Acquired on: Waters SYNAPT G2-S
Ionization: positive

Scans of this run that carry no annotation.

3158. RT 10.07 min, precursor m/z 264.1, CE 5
72.5 / 490, 85.1 / 450, 140.0 / 548, 165.1 / 725, 217.8 / 548, 225.5 / 509, 244.1 / 666, 249.1 / 509, 264.0 / 705, 264.1 / 999

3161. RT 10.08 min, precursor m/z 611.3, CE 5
110.2 / 534, 215.6 / 380, 362.1 / 403, 401.0 / 368, 452.8 / 368, 534.8 / 332, 597.6 / 451, 597.7 / 522, 611.3 / 999, 611.3 / 722

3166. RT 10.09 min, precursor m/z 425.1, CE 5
88.8 / 141, 125.5 / 170, 146.3 / 149, 155.8 / 191, 173.5 / 162, 213.4 / 203, 298.6 / 158, 323.4 / 166, 425.1 / 999, 425.5 / 199

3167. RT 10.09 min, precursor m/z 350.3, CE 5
120.6 / 283, 143.1 / 378, 145.0 / 257, 156.4 / 391, 172.1 / 756, 173.1 / 310, 260.7 / 999, 312.3 / 310, 337.6 / 526, 350.3 / 810

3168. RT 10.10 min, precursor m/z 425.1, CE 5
67.0 / 55, 92.5 / 68, 108.4 / 92, 228.8 / 68, 239.2 / 51, 305.9 / 78, 325.1 / 51, 344.3 / 106, 372.0 / 126, 425.1 / 999

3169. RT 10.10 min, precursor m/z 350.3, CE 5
54.2 / 260, 115.1 / 822, 139.8 / 911, 144.9 / 228, 160.1 / 493, 219.9 / 367, 249.6 / 430, 309.9 / 278, 311.3 / 531, 350.3 / 999

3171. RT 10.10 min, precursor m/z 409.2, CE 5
54.4 / 181, 56.5 / 200, 68.3 / 279, 185.8 / 228, 201.5 / 181, 236.0 / 339, 323.3 / 302, 346.4 / 195, 380.9 / 172, 409.2 / 999

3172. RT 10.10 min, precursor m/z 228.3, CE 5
62.1 / 290, 115.0 / 128, 121.7 / 203, 142.9 / 290, 153.0 / 354, 188.1 / 128, 228.2 / 133, 228.3 / 999

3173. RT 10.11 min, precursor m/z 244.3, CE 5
89.4 / 999, 143.1 / 536, 169.9 / 999, 226.2 / 741, 236.6 / 870, 244.3 / 677, 244.3 / 548

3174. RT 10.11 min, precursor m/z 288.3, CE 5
80.4 / 630, 129.1 / 438, 142.1 / 658, 147.2 / 365, 163.5 / 682, 186.9 / 512, 195.0 / 853, 246.1 / 536, 250.9 / 779, 273.4 / 999

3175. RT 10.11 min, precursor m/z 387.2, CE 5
87.4 / 141, 105.1 / 999, 106.1 / 157, 147.6 / 288, 149.0 / 167, 170.0 / 110, 217.2 / 99, 371.2 / 105, 387.2 / 367, 387.2 / 393

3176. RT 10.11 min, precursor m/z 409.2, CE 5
126.2 / 76, 134.9 / 32, 246.1 / 13, 271.1 / 14, 276.0 / 12, 301.1 / 19, 328.0 / 16, 361.6 / 42, 409.2 / 999, 409.4 / 24

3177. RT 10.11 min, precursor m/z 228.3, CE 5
161.1 / 80, 201.0 / 84, 213.2 / 209, 228.3 / 999

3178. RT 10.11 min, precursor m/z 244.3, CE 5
50.4 / 186, 115.0 / 209, 167.9 / 267, 194.9 / 221, 202.1 / 163, 202.9 / 163, 210.8 / 209, 218.1 / 244, 244.1 / 488, 244.3 / 999

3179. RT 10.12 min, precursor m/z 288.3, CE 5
57.4 / 649, 164.0 / 170, 197.0 / 310, 206.1 / 549, 206.9 / 280, 249.0 / 230, 251.0 / 180, 251.1 / 270, 260.2 / 250, 288.3 / 999

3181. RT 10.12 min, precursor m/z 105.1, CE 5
51.1 / 803, 65.8 / 208, 69.3 / 321, 74.5 / 713, 76.1 / 158, 76.1 / 165, 80.1 / 233, 85.3 / 999, 87.1 / 165, 105.4 / 150

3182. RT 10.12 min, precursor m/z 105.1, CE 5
68.4 / 435, 105.1 / 999

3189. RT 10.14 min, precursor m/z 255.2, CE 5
51.4 / 353, 72.5 / 413, 75.1 / 474, 76.4 / 383, 78.3 / 999, 101.7 / 978, 159.7 / 474, 177.3 / 363, 177.7 / 454, 228.8 / 393

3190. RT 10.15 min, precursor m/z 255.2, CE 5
59.4 / 511, 64.4 / 999, 116.3 / 609, 135.5 / 511, 144.1 / 365, 147.1 / 560, 156.1 / 365, 213.0 / 463, 217.9 / 974, 255.2 / 950

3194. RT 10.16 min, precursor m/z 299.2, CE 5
66.8 / 549, 137.8 / 475, 139.1 / 450, 140.1 / 425, 158.2 / 435, 202.0 / 512, 224.9 / 450, 275.2 / 812, 277.0 / 575, 299.2 / 999

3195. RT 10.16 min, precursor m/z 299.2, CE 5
73.1 / 749, 148.9 / 493, 202.6 / 834, 206.2 / 442, 206.4 / 851, 215.1 / 766, 241.7 / 460, 260.9 / 596, 299.2 / 999, 299.2 / 542

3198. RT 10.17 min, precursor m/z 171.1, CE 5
57.8 / 561, 79.1 / 465, 89.1 / 449, 97.2 / 383, 153.1 / 999, 163.5 / 506, 165.1 / 397, 167.8 / 410, 168.5 / 725, 170.8 / 438

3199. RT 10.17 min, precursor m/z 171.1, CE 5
66.1 / 775, 73.0 / 298, 89.1 / 999, 91.0 / 492, 96.3 / 224, 109.1 / 358, 112.9 / 224, 128.0 / 522, 141.1 / 268, 169.2 / 611

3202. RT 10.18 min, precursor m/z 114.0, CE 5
58.8 / 628, 64.3 / 845, 66.6 / 999, 69.7 / 625, 74.5 / 599, 76.0 / 771, 91.6 / 628, 93.8 / 828, 112.0 / 799, 112.4 / 571

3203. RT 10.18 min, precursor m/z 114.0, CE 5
58.4 / 823, 63.4 / 333, 68.7 / 627, 72.9 / 353, 98.3 / 313, 99.0 / 999, 114.1 / 646

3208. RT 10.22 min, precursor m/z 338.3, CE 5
54.3 / 741, 80.2 / 999, 108.3 / 693, 139.1 / 805, 148.1 / 612, 163.4 / 660, 167.4 / 757, 254.2 / 500, 257.2 / 854, 300.9 / 838

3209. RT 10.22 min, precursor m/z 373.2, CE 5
158.2 / 741, 179.7 / 516, 181.1 / 242, 187.1 / 467, 241.8 / 322, 285.1 / 258, 320.4 / 999, 322.2 / 548, 355.1 / 467, 373.2 / 258

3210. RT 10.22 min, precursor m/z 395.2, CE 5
216.1 / 351, 239.1 / 419, 263.1 / 365, 304.6 / 473, 319.4 / 473, 321.9 / 473, 325.9 / 257, 346.5 / 243, 379.5 / 999, 395.2 / 405

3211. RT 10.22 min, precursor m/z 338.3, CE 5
66.1 / 347, 101.1 / 428, 125.1 / 367, 149.1 / 387, 153.0 / 999, 186.0 / 347, 195.1 / 652, 277.9 / 367, 298.8 / 489, 334.1 / 877

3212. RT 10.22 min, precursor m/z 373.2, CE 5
111.0 / 459, 293.8 / 972, 335.0 / 513, 335.1 / 999, 373.2 / 594, 373.2 / 378

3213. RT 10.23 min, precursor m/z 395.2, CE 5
222.9 / 245, 313.2 / 232, 339.2 / 318, 388.3 / 208, 395.1 / 196, 395.2 / 999, 395.2 / 643

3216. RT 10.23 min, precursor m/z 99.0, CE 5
53.6 / 724, 54.6 / 341, 64.8 / 414, 85.8 / 999, 88.1 / 411, 93.4 / 585

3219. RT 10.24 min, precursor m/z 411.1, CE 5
72.4 / 605, 109.2 / 893, 164.3 / 590, 185.8 / 605, 218.7 / 560, 222.3 / 636, 249.9 / 999, 312.3 / 802, 362.3 / 636, 364.3 / 605

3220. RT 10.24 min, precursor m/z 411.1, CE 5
91.8 / 483, 278.8 / 516, 281.7 / 967, 308.0 / 999, 332.3 / 516, 335.7 / 516, 377.1 / 774, 385.7 / 483, 411.1 / 548

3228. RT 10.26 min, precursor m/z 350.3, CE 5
81.0 / 661, 112.8 / 500, 143.1 / 468, 143.8 / 516, 149.6 / 468, 170.3 / 999, 174.2 / 484, 211.1 / 516, 274.3 / 629, 311.9 / 516

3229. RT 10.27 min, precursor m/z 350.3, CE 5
115.1 / 999, 115.5 / 431, 256.9 / 534, 288.8 / 193, 317.3 / 272, 332.7 / 182, 347.0 / 590, 350.2 / 292, 350.3 / 317, 350.6 / 182

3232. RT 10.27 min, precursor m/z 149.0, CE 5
66.9 / 155, 77.4 / 211, 77.9 / 161, 86.7 / 199, 98.2 / 174, 108.5 / 142, 112.0 / 180, 119.7 / 191, 144.9 / 161, 149.0 / 999

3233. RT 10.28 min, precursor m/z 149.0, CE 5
51.6 / 925, 57.7 / 888, 121.1 / 592, 129.6 / 518, 149.0 / 999

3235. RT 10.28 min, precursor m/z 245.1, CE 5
62.2 / 999, 81.0 / 698, 86.6 / 539, 135.8 / 793, 144.3 / 761, 147.2 / 635, 220.8 / 555, 245.1 / 603, 245.1 / 648, 245.1 / 904

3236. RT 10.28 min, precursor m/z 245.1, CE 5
86.7 / 435, 131.2 / 165, 141.7 / 258, 177.6 / 247, 198.9 / 212, 245.1 / 270, 245.1 / 999

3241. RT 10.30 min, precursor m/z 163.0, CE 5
54.3 / 239, 56.9 / 267, 62.4 / 239, 74.6 / 658, 92.1 / 267, 118.2 / 267, 135.1 / 289, 139.7 / 296, 163.0 / 999, 163.0 / 257

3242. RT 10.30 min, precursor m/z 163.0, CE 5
87.3 / 409, 94.2 / 568, 114.0 / 386, 122.8 / 431, 124.8 / 772, 125.0 / 545, 133.0 / 999, 135.1 / 477, 146.1 / 454, 163.0 / 386

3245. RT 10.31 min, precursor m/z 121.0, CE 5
55.2 / 403, 60.1 / 666, 60.6 / 491, 63.9 / 491, 70.3 / 789, 78.6 / 876, 79.9 / 645, 90.3 / 508, 118.6 / 999, 121.0 / 418

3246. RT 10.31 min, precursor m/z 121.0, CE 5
59.0 / 999, 60.4 / 390, 79.0 / 605, 87.9 / 447, 121.0 / 841

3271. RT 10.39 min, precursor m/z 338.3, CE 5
67.4 / 460, 75.7 / 644, 102.3 / 855, 135.5 / 669, 148.5 / 500, 229.2 / 605, 267.7 / 710, 295.5 / 486, 314.4 / 565, 338.3 / 999

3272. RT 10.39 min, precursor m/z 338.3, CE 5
66.8 / 365, 81.9 / 371, 94.4 / 457, 109.1 / 913, 238.7 / 728, 286.4 / 542, 293.1 / 471, 315.5 / 928, 321.3 / 314, 338.3 / 999

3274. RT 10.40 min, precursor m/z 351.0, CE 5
51.6 / 829, 53.3 / 603, 68.5 / 942, 88.5 / 999, 91.5 / 886, 205.7 / 697, 267.4 / 622, 280.2 / 716, 293.1 / 773, 351.0 / 679

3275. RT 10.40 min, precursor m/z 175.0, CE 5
58.7 / 298, 75.4 / 403, 77.0 / 473, 96.9 / 421, 101.0 / 999, 116.0 / 593, 121.0 / 929, 129.4 / 824, 137.0 / 315, 158.3 / 508

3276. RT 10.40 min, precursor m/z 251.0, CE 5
99.0 / 999, 99.0 / 870, 127.1 / 379, 207.0 / 442, 213.0 / 300, 214.8 / 269, 220.1 / 363, 230.0 / 458, 235.8 / 269, 251.1 / 363

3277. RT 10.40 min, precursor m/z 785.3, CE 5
453.0 / 166, 489.4 / 125, 605.5 / 234, 686.3 / 130, 699.6 / 172, 713.3 / 140, 724.8 / 177, 785.2 / 172, 785.3 / 151, 785.3 / 999

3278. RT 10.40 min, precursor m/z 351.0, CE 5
65.3 / 174, 87.9 / 154, 112.4 / 135, 115.2 / 193, 246.5 / 174, 273.0 / 222, 290.1 / 212, 351.0 / 999, 351.3 / 521

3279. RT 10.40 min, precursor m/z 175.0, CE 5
54.5 / 414, 132.0 / 877, 137.0 / 487, 138.0 / 999, 139.7 / 366, 157.0 / 707, 158.1 / 487

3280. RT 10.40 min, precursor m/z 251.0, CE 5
52.5 / 780, 81.0 / 562, 99.0 / 921, 99.0 / 866, 124.6 / 593, 170.0 / 500, 177.0 / 780, 177.2 / 749, 209.0 / 999, 251.2 / 936

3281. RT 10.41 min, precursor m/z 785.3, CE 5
188.6 / 238, 191.6 / 214, 397.9 / 335, 473.9 / 195, 643.1 / 378, 692.6 / 195, 735.4 / 195, 785.3 / 784, 785.3 / 999

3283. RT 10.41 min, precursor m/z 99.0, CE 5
51.8 / 120, 58.8 / 185, 62.3 / 146, 62.8 / 130, 78.8 / 179, 81.9 / 999, 88.5 / 161, 99.0 / 146

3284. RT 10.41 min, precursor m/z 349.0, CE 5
113.2 / 623, 115.1 / 936, 143.1 / 592, 152.1 / 699, 229.1 / 607, 273.0 / 592, 285.3 / 714, 301.3 / 926, 349.0 / 632, 349.2 / 999

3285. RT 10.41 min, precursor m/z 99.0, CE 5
71.9 / 999

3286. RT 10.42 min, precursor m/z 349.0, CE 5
68.0 / 200, 164.1 / 331, 171.1 / 562, 214.0 / 316, 250.7 / 223, 261.1 / 246, 302.1 / 192, 332.1 / 223, 349.0 / 435, 349.0 / 999

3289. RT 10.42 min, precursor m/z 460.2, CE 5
105.1 / 100, 220.9 / 90, 274.9 / 138, 277.8 / 159, 289.0 / 86, 310.6 / 97, 360.1 / 142, 424.3 / 162, 460.2 / 277, 460.2 / 999

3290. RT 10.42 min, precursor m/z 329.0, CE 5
56.3 / 239, 59.7 / 212, 99.0 / 999, 100.0 / 283, 101.0 / 283, 175.0 / 442, 176.0 / 212, 251.0 / 619, 253.0 / 327, 319.1 / 362

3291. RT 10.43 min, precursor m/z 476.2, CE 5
135.1 / 195, 154.2 / 593, 161.1 / 156, 218.1 / 156, 359.6 / 133, 434.0 / 187, 436.1 / 140, 463.1 / 172, 476.2 / 999, 476.2 / 203

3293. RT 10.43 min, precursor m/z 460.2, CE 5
72.9 / 72, 75.9 / 87, 90.6 / 83, 141.1 / 94, 321.1 / 124, 388.2 / 87, 421.1 / 79, 422.2 / 109, 460.2 / 999, 460.4 / 90

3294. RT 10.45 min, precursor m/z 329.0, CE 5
52.6 / 271, 99.0 / 396, 99.0 / 999, 151.1 / 136, 177.0 / 217, 190.4 / 371, 213.2 / 136, 230.8 / 696, 255.0 / 172, 287.1 / 226

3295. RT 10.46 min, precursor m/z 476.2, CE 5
119.7 / 666, 182.9 / 703, 229.6 / 703, 271.0 / 777, 289.7 / 999, 291.1 / 740, 325.3 / 962, 352.1 / 703, 375.1 / 999, 454.2 / 814

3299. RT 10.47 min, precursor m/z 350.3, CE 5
139.0 / 877, 143.6 / 775, 151.0 / 775, 171.1 / 795, 185.9 / 999, 191.5 / 938, 197.4 / 836, 211.2 / 734, 278.4 / 795, 350.3 / 875

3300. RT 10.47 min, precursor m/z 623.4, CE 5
282.3 / 484, 302.1 / 999, 325.5 / 620, 364.4 / 545, 368.5 / 605, 486.9 / 878, 514.6 / 530, 520.4 / 984, 563.7 / 530, 614.9 / 666

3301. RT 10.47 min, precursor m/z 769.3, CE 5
225.3 / 623, 267.8 / 391, 365.6 / 623, 376.3 / 391, 560.2 / 599, 603.6 / 464, 606.8 / 342, 637.5 / 684, 707.1 / 403, 769.3 / 999

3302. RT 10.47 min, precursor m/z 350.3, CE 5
115.1 / 999, 171.1 / 980, 233.2 / 462, 239.7 / 278, 271.8 / 296, 332.0 / 389, 350.3 / 611, 350.3 / 278

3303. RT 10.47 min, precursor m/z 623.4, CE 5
79.1 / 118, 353.4 / 440, 591.1 / 118, 619.3 / 142, 623.4 / 268, 623.4 / 999

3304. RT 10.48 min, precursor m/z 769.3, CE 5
389.2 / 264, 492.2 / 437, 515.7 / 346, 535.1 / 173, 668.5 / 173, 734.9 / 237, 769.3 / 999, 769.3 / 329

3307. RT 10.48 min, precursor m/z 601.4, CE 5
100.0 / 623, 163.5 / 999, 192.5 / 591, 205.8 / 430, 282.7 / 419, 378.6 / 870, 434.8 / 526, 524.0 / 472, 577.0 / 805, 601.4 / 709

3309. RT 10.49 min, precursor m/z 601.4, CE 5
83.4 / 473, 121.1 / 738, 223.0 / 619, 269.1 / 476, 336.0 / 761, 458.2 / 619, 477.5 / 999, 493.7 / 642, 496.5 / 547, 601.4 / 690

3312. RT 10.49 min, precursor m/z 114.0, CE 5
57.0 / 318, 60.9 / 522, 63.0 / 454, 77.0 / 500, 77.2 / 522, 84.9 / 409, 86.6 / 795, 98.4 / 681, 114.1 / 999

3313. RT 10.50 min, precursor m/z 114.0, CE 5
72.9 / 999, 74.9 / 789, 114.0 / 946

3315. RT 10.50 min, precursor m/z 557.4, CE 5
65.3 / 563, 92.3 / 574, 106.8 / 577, 295.4 / 563, 351.1 / 999, 371.9 / 640, 405.2 / 500, 458.3 / 589, 496.8 / 487, 549.3 / 487

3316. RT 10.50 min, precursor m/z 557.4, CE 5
97.0 / 418, 105.1 / 354, 133.1 / 419, 273.4 / 999, 308.7 / 532, 355.0 / 354, 420.0 / 548, 469.0 / 403, 520.0 / 564, 542.4 / 435

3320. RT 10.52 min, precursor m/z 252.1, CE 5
69.2 / 510, 72.8 / 574, 92.4 / 999, 98.7 / 520, 148.4 / 351, 194.8 / 351, 224.1 / 457, 239.1 / 319, 245.2 / 510, 252.1 / 393

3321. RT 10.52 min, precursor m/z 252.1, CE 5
81.2 / 191, 99.0 / 399, 150.0 / 140, 178.0 / 166, 193.1 / 158, 196.1 / 999, 210.4 / 183, 215.6 / 149, 224.1 / 139, 224.1 / 225

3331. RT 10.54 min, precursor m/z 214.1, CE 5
64.9 / 432, 99.1 / 227, 153.1 / 455, 155.1 / 227, 156.9 / 552, 203.0 / 455, 211.9 / 244, 214.1 / 277, 214.1 / 999

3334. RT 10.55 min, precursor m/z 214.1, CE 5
75.9 / 337, 79.7 / 276, 100.1 / 302, 102.0 / 505, 151.1 / 322, 169.0 / 996, 197.0 / 520, 214.1 / 999, 214.2 / 421, 214.3 / 413

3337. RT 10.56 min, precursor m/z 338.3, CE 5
66.4 / 361, 82.6 / 263, 180.2 / 256, 186.6 / 270, 189.7 / 243, 213.8 / 250, 259.6 / 296, 260.5 / 250, 278.6 / 322, 338.3 / 999

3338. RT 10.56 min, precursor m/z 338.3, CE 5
62.6 / 179, 108.4 / 254, 140.2 / 151, 180.7 / 273, 181.2 / 283, 206.4 / 839, 232.1 / 160, 301.1 / 264, 333.2 / 170, 338.3 / 999

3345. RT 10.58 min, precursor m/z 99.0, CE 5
51.4 / 586, 57.6 / 825, 57.7 / 934, 58.5 / 500, 65.5 / 999, 72.3 / 673, 74.7 / 456, 80.8 / 667, 83.6 / 781, 86.8 / 646

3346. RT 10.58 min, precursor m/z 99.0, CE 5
78.6 / 999, 87.6 / 428

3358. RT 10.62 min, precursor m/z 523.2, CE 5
54.9 / 623, 62.4 / 928, 91.9 / 740, 94.3 / 999, 237.7 / 881, 251.4 / 646, 259.1 / 658, 365.4 / 587, 456.6 / 975, 523.2 / 705

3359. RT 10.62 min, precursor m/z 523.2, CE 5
57.4 / 285, 135.7 / 312, 167.5 / 459, 167.9 / 320, 301.0 / 230, 444.8 / 287, 470.3 / 254, 481.4 / 320, 493.3 / 500, 523.2 / 999

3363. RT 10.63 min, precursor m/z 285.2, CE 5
56.4 / 587, 64.3 / 477, 67.2 / 478, 128.5 / 500, 143.0 / 608, 183.9 / 500, 223.7 / 434, 232.9 / 565, 243.9 / 847, 285.2 / 999

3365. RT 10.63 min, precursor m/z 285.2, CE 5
100.7 / 282, 100.8 / 423, 115.9 / 295, 139.9 / 243, 227.0 / 346, 246.9 / 487, 258.2 / 384, 269.2 / 999, 285.1 / 435, 285.2 / 410

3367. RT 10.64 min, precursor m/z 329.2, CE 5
53.4 / 289, 64.0 / 434, 122.1 / 314, 138.8 / 308, 186.0 / 421, 241.1 / 270, 246.5 / 333, 259.1 / 270, 297.6 / 440, 329.2 / 999

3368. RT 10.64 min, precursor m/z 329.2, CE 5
52.0 / 141, 53.0 / 165, 99.0 / 119, 100.8 / 147, 117.9 / 151, 147.9 / 202, 166.0 / 101, 184.4 / 142, 315.1 / 151, 329.2 / 999

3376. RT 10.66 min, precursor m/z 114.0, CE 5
53.4 / 599, 67.2 / 659, 79.4 / 999, 80.7 / 819, 82.0 / 693, 85.0 / 536, 95.5 / 599, 100.6 / 661, 101.0 / 756, 114.0 / 693

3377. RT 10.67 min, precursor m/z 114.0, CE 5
58.9 / 284, 72.5 / 301, 78.0 / 274, 92.3 / 999, 99.5 / 274, 114.1 / 401

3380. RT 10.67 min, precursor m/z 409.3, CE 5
64.8 / 430, 71.9 / 416, 113.7 / 513, 138.9 / 472, 192.9 / 500, 255.5 / 902, 283.7 / 833, 366.7 / 555, 409.2 / 999, 409.3 / 624

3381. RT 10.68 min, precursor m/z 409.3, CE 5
152.9 / 201, 214.6 / 210, 285.6 / 226, 309.0 / 314, 313.1 / 210, 355.6 / 210, 372.0 / 346, 395.3 / 354, 409.2 / 242, 409.3 / 999

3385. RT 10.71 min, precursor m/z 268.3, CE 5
101.0 / 239, 107.0 / 241, 115.1 / 241, 134.0 / 376, 159.1 / 367, 159.5 / 260, 220.5 / 424, 224.9 / 212, 268.3 / 999, 268.3 / 902

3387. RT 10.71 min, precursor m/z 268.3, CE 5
69.1 / 168, 150.9 / 310, 157.1 / 133, 167.9 / 177, 175.4 / 469, 185.9 / 230, 187.1 / 133, 212.5 / 141, 223.2 / 133, 268.3 / 999

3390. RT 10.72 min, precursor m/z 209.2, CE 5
87.4 / 276, 111.1 / 426, 127.1 / 247, 168.1 / 276, 192.0 / 248, 195.3 / 238, 199.1 / 248, 209.1 / 953, 209.2 / 999, 209.2 / 339

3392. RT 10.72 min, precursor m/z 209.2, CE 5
50.4 / 843, 85.1 / 260, 111.1 / 260, 127.0 / 260, 135.1 / 272, 159.1 / 324, 209.1 / 999, 209.1 / 441, 209.1 / 246, 209.2 / 830

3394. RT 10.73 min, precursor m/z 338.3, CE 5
81.7 / 509, 128.9 / 396, 131.9 / 999, 158.9 / 302, 172.0 / 311, 182.4 / 386, 183.8 / 339, 335.3 / 283, 338.2 / 368, 338.3 / 386

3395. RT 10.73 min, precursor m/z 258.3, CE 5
55.1 / 271, 87.6 / 266, 165.7 / 372, 171.1 / 643, 187.9 / 406, 197.7 / 372, 240.8 / 339, 258.1 / 356, 258.3 / 999
